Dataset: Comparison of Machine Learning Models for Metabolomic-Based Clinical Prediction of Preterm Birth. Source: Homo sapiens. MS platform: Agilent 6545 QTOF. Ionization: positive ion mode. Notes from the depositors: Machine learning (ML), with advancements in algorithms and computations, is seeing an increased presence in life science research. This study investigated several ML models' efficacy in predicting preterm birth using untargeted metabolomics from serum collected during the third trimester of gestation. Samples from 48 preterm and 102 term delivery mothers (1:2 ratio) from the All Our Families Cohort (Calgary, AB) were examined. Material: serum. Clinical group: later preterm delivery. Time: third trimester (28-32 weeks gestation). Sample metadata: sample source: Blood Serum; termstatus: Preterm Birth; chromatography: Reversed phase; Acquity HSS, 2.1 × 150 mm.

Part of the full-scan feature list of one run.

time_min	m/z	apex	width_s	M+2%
8.05	225.148	3.0e2	3	-
8.05	243.941	2.8e2	6	-
8.06	110.009	3.9e2	28	-
8.06	274.273	2.9e2	2	-
8.07	247.130	6.2e2	5	-
8.07	272.257	4.5e2	3	-
8.07	223.130	3.7e2	3	-
8.07	332.182	5.9e2	3	-
8.07	192.942	3.3e2	7	-
8.08	309.166	4.0e2	5	-
8.08	251.161	3.5e2	6	-
8.09	147.031	9.4e2	134	-
8.09	275.161	4.7e2	10	-
8.09	289.140	4.6e2	3	-
8.09	145.035	3.0e2	6	-
8.09	209.154	3.6e2	3	-
8.09	64.016	3.5e2	8	-
8.09	277.921	3.3e2	4	-
8.11	307.187	5.9e2	4	-
8.11	321.145	3.7e2	5	-
8.11	349.161	3.2e2	2	-
8.11	311.182	3.0e2	2	-
8.11	385.220	9.2e2	4	-
8.11	178.122	7.4e2	5	-
8.11	367.210	7.0e2	4	-
8.11	293.172	4.6e2	9	-
8.11	353.192	4.1e2	6	-
8.11	158.002	3.2e2	8	-
8.12	143.958	3.4e2	7	-
8.12	212.088	9.9e2	4	-
8.12	281.135	5.5e2	3	-
8.12	232.601	4.2e2	3	-
8.13	100.956	2.8e2	3	-
8.13	265.104	6.1e2	3	-
8.13	159.964	3.4e2	10	-
8.14	330.167	3.8e2	3	-
8.14	347.217	3.0e2	2	-
8.14	111.020	2.8e2	4	-
8.15	305.910	3.4e2	10	-
8.15	356.881	3.4e2	11	-
